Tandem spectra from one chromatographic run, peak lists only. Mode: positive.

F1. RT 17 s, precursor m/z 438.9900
strong (>30%): 403.0076
medium (5-30%): 80.9479 112.8957 199.9907 381.0244 404.0106
weak (<5%): 62.9821 82.9449 96.9217 98.9190 114.8931 135.0031 138.9084 150.9768 154.9711 162.0502 164.9323 171.9957 191.0403 196.8686 198.8625 206.8971 207.0142 207.0536 254.8228 255.0327 256.8202 323.0201 335.0197 382.0260 405.0109

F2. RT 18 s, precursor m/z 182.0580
strong (>30%): 136.0758 182.0579
medium (5-30%): 119.0491 123.0440 147.0440 165.0545
weak (<5%): 72.0809 91.0541 95.0490 100.1120 110.0576 114.8931 117.9906 120.0526 121.0649 124.0475 125.0210 128.0193 136.0014 137.0794 138.0530 139.0391 140.0683 148.0470 166.0260 166.0579 175.0313

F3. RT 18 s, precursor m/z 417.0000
strong (>30%): 381.0256
medium (5-30%): 199.9908 255.0323 323.0197 337.0352 359.0435 382.0287
weak (<5%): 62.9821 96.9217 112.8956 132.0034 171.9948 200.9945 204.0243 226.0060 269.0477 295.0244 309.0036 309.0404 335.0195 353.0309 383.0321

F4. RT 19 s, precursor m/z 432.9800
strong (>30%): 396.9989
medium (5-30%): 135.0029 337.0611 359.0433 398.0020 398.9988
weak (<5%): 80.9479 82.9449 96.9218 112.8958 132.0047 164.9305 194.0225 203.0800 204.0247 215.9640 247.0691 269.0484 279.0603 315.0804 339.0006 375.0187

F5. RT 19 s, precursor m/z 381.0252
strong (>30%): 199.9907 203.0527 381.0255
medium (5-30%): 62.9821 80.9479 82.9449 135.0029 150.9767 162.0500 164.9300 191.0404 255.0322 323.0196 337.0352
weak (<5%): 96.9218 112.8954 114.8930 132.0034 132.9873 171.9957 191.0766 200.9939 204.0242 204.0603 207.0141 213.0000 226.0065 228.0217 234.9799 269.0485 295.0244 309.0403 324.0226 324.1024 335.0197 353.0306

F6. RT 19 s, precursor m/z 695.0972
strong (>30%): 315.0796 337.0613 359.0435
medium (5-30%): 112.8956 199.9905 204.0244 269.0477 287.0580 301.0371 316.0827 338.0639 360.0464 403.0073 695.0964
weak (<5%): 96.9217 114.8930 132.0050 134.0199 138.0531 146.0206 175.0473 178.0115 203.0553 203.0773 233.0531 247.0693 255.0326 257.0514 257.0773 270.0557 279.0554 331.0582 337.0039 358.9806 381.0251 404.0192

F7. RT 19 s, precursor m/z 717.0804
strong (>30%): 199.9904 315.0794 359.0432 381.0255 403.0071
medium (5-30%): 96.9227 112.8955 114.8938 132.0051 203.0550 203.0798 204.0273 255.0367 269.0484 287.0621 301.0405 316.0882 331.0589 337.0651 353.0404 375.0191 382.0351 717.0769
weak (<5%): 131.9954 135.0032 138.0540 160.0359 175.0462 182.0448 226.0482 242.0210 257.0770 315.0245 323.0234 360.0511 404.0194

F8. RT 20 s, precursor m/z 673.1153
strong (>30%): 315.0788 337.0612 381.0255
medium (5-30%): 199.9906 204.0243 316.0824 338.0647 673.1158
weak (<5%): 112.8956 132.0031 138.0526 175.0458 182.0426 203.0767 217.0555 221.0868 233.0511 247.0665 255.0324 257.0734 279.0559 317.0850 323.0200 339.0666 353.0351 359.0437 382.0281

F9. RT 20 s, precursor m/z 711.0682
strong (>30%): 315.0789 337.0608 353.0353 375.0167
medium (5-30%): 112.8971 114.8942 203.0796 204.0271 279.0603 316.0885 331.0597 354.0446 359.0505 376.0196 418.9884
weak (<5%): 132.0044 138.0539 146.0206 175.0469 176.0678 182.0456 220.0004 252.7791 285.0248 303.0355 333.0542 338.0670 355.0404 377.0199 381.0299 396.9987 403.0123 474.7273 494.9214 548.6211 606.9978

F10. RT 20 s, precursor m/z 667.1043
strong (>30%): 315.0788 375.0156
medium (5-30%): 316.0825 331.0532 376.0188
weak (<5%): 112.8951 176.0655 182.0415 285.0211 303.0309 317.0841 332.0575 337.0606 353.0340 359.0429 377.0171 403.0077 667.1016

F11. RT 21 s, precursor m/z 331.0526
strong (>30%): 331.0529
medium (5-30%): 56.9652 199.0757 225.0548 243.0650 269.0442 287.0543 305.0647
weak (<5%): 80.9485 125.1088 132.1030 138.1042 142.0190 149.0700 156.0348 164.0251 164.9326 172.0294 181.0672 182.0151 182.0348 183.0461 197.0626 200.0251 201.0573 211.0716 217.0884 226.0598 231.0683 245.0464 245.7632 251.0349 261.0755 288.0586 288.1585 306.0728

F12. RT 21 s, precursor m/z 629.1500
strong (>30%): 337.0611
medium (5-30%): 204.0243 315.0788 338.0645
weak (<5%): 132.0033 138.0525 175.0454 203.0769 217.0556 221.0869 233.0507 247.0663 279.0557 316.0821 339.0692

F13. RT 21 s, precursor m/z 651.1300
strong (>30%): 315.0790 359.0435
medium (5-30%): 269.0478 316.0825 360.0464
weak (<5%): 182.0423 199.9907 204.0240 257.0738 287.0582 301.0379 317.0835 337.0617

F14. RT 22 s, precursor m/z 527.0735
strong (>30%): 337.0614 359.0432 381.0246 396.9922
medium (5-30%): 112.1004 112.8962 136.0776 176.0657 192.0421 199.9938 204.0280 255.0349 269.0527 287.0610 302.0247 346.0157 353.0283 360.0513
weak (<5%): 102.0559 160.0627 165.0565 182.0841 196.9949 203.0780 204.0091 235.0953 269.0260 315.0821 316.1407 338.0671 439.0656

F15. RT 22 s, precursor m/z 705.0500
strong (>30%): 315.0789 337.0606 353.0355 412.9757
medium (5-30%): 112.8965 176.0671 204.0266 257.0790 266.1000 316.0851 316.1416 331.0546
weak (<5%): 108.9151 190.8334

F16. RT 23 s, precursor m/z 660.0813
strong (>30%): 315.0790
medium (5-30%): 316.0823 369.0028
weak (<5%): 112.8967 132.1031 176.0691 182.0442 196.0956 230.1410 257.0784 258.1366 276.1479 294.1586 315.0436 316.1394

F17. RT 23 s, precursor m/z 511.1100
strong (>30%): 287.0536 331.0443
medium (5-30%): 176.0681 225.0583 243.0644 269.0490 305.0637 332.0529 337.0619 381.0254
weak (<5%): 69.9421 75.9084 82.9831 96.9225 199.0779 199.9928 202.9737 218.0777 231.0672 261.0785 288.0612 323.0244 349.0596

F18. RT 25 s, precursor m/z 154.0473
strong (>30%): 110.0712 154.0486
medium (5-30%): 95.0604 113.9636 136.0482
weak (<5%): 56.9652 67.0544 72.9373 74.0966 83.0492 83.0604 90.9475 93.0447 108.0444 111.0441 121.0396 126.0548 130.0170 130.0628 130.9819 131.0106 131.9743 137.0710 140.0159

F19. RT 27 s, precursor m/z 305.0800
strong (>30%): 173.0434
medium (5-30%): 130.0499 144.9821 145.0319 158.9987 159.0298 162.9936 174.0483 177.0097 265.0259
weak (<5%): 55.0189 66.9557 72.0814 73.0112 80.9485 82.9455 98.9757 116.9870 120.0820 123.9066 132.0128 143.9360 160.0621 205.0043 223.0157

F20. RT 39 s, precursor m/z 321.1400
strong (>30%): 303.1327
medium (5-30%): 130.0665 132.0819 144.0826 159.0936 171.0940 304.1414 305.1499 321.1444
weak (<5%): 72.0583 99.0451 116.0717 127.0402 142.1568 156.0816 157.0764 158.0856 162.0775 183.0924 185.1095 213.1044

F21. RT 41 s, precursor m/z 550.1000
strong (>30%): 188.0706 205.0970
medium (5-30%): 112.0994 146.0600 189.0739 302.0185 346.0088
weak (<5%): 130.0664 132.0825 144.0824 159.0937 188.0470 206.1036 249.0642 258.0325 303.0281 347.0222

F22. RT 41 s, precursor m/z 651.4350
strong (>30%): 261.0540 279.0648 447.1332
medium (5-30%): 188.0725 205.0990 217.0678 262.0617 402.1175 430.1133 448.1427
weak (<5%): 128.9709 134.0886 141.9153 144.0817 263.9529 267.8900 310.0883 450.8453 487.6716 498.9651 529.9127

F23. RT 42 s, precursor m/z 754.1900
strong (>30%): 188.0706 205.0972
medium (5-30%): 146.0619 189.0744 206.1038 302.0241 346.0093
weak (<5%): 61.9696 112.1002 158.9878 159.0933 198.9150 227.0807 347.0216 380.2002 464.4061 467.1456

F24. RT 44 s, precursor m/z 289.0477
strong (>30%): 261.0541 279.0644
medium (5-30%): 84.9598 192.0331 215.0492 217.0645 235.0750 243.0436 261.0281 262.0577 280.0681
weak (<5%): 56.9651 132.0821 174.0113 174.0251 193.0383 204.0352 206.0489 210.0459 218.0706 222.0456 233.0595 244.0299 249.0636 267.8868 279.0360 284.0731

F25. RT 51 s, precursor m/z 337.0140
strong (>30%): 197.0769 204.0262 215.0863 267.0450 311.0388
medium (5-30%): 74.9165 105.8774 120.0816 141.9989 188.0581 195.0278 279.0585 293.0263 315.8853

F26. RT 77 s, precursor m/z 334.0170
strong (>30%): 224.0229 287.9847 306.0002
medium (5-30%): 77.9127 79.0741 91.8860 178.0206 180.0349 182.1733 196.0304 198.0459 206.0156 213.0955 225.0320 242.0350
weak (<5%): 56.9654

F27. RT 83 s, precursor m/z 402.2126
strong (>30%): 123.1182 202.1076 402.2115
medium (5-30%): 81.0701 132.9062 145.0511 172.9749 203.1125
weak (<5%): 55.0518 55.9702 272.7757 273.3189

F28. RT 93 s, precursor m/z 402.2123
strong (>30%): 123.1181 202.1075
medium (5-30%): 65.0292 70.0652 85.9484 145.0505 202.0904 301.8644

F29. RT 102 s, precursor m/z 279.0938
strong (>30%): 149.0235 204.0469 215.0813 243.0761 279.0919
medium (5-30%): 85.0284 108.0455 124.0868 156.0112 213.9229 214.9262 216.0884 244.0838 257.9709 261.0862
weak (<5%): 55.9350 80.9485 84.9601 90.9769 91.0551 92.0502 125.0912 126.9004 150.0281 162.0569 183.9137 187.0890 231.9360 232.9345 234.9539 243.0529 255.9137 256.9118 262.0917

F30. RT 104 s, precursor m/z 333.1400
strong (>30%): 188.0705
medium (5-30%): 75.0989 146.0612 157.0783 159.0929 160.0770 205.0993 287.1426 315.1359
weak (<5%): 64.9049

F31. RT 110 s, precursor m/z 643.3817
strong (>30%): 102.0913
medium (5-30%): 84.0817 103.0954 123.1183 202.1096 260.1168
weak (<5%): 60.9774 68.0726 87.9688 182.7901 200.1472 208.9476 220.9032 342.1935 385.2730 453.8108 470.9306

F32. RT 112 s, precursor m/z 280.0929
strong (>30%): 124.0869 156.0112 204.0436
medium (5-30%): 92.0493 108.0443 125.0906 157.0148 158.0066 205.0468 206.0388 213.1133 280.0929
weak (<5%): 65.0388 68.0497 93.0526 94.0651 95.0602 109.0477 110.0599 122.0712 174.0219 186.0327 214.1167

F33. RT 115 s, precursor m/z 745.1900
strong (>30%): 279.0903
medium (5-30%): 124.0871 156.0113 204.0437 280.0932
weak (<5%): 108.0455 205.0493 279.0479 279.0623 281.0866

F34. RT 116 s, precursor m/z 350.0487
strong (>30%): 181.0172 199.0279 262.9892 280.9995
medium (5-30%): 217.0385 244.9830 262.9633 263.9924 282.0034 283.0012 286.0047 304.0207 308.9720
weak (<5%): 78.0753 163.0081 165.9956 182.0225 183.0354 184.0063 200.0352 201.0473 204.0456 213.2688 226.9699 264.1202 264.9894 267.9973 287.0130 299.0145

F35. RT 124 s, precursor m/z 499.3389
strong (>30%): 102.0913 198.1490
medium (5-30%): 100.0757 123.1183 199.1523 499.3370
weak (<5%): 81.0703 84.0813 103.0956 128.1083 140.9806 142.0880 277.1828 316.2167

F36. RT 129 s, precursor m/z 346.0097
strong (>30%): 112.0995 302.0183
medium (5-30%): 70.0654 132.9465 157.0076 162.0103 172.0317 174.0109 183.9959 186.0475 217.0269 230.0018 243.0107 303.0234 346.0133
weak (<5%): 71.9304 90.9482 99.0926 102.0559 113.1036 114.9359 114.9725 115.9805 116.9517 130.9673 158.0143 171.9948 182.7880 186.0289 202.0051 212.0257 258.0310 261.0200

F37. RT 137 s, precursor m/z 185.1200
strong (>30%): 84.9597
medium (5-30%): 55.9348 85.0282 88.0215 90.9476 102.9702 105.9347 113.9635 114.9562 116.9718 117.9796 119.9751 120.9808 123.9454 125.9862 126.0550 128.9509 132.9668 135.0077 135.9454 143.9969 146.9614 153.9561 162.0072 163.0024 163.9400 175.0312 181.9509
weak (<5%): 56.9655 98.9874 114.0560 116.9973 134.0140 136.9550 139.0405 161.9713

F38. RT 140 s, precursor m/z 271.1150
strong (>30%): 93.0704 95.0862 116.0713 133.1021 271.1183
medium (5-30%): 53.8993 83.0862 85.0290 123.1174 153.0874 192.9129

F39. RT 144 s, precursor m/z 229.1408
strong (>30%): 229.1409
medium (5-30%): 163.9417 164.9436 211.1297
weak (<5%): 82.0531 95.0868 109.0659 128.9518 180.0911

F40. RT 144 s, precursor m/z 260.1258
strong (>30%): 219.0991
medium (5-30%): 90.9772 116.0718 172.9545 211.0291 220.1059 229.0399 237.9107
weak (<5%): 56.9655 58.0144 81.0705 87.9219 96.8689 98.0606 155.1523 181.9189 189.0774 236.9496 237.1123

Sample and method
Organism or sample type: Homo sapiens
MS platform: Q Exactive
Preparation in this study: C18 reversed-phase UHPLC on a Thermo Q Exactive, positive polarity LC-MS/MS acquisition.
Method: C18 RP-UHPLC, positive mode, Q Exactive
Material: blood plasma
Project: ONR HumanStudy
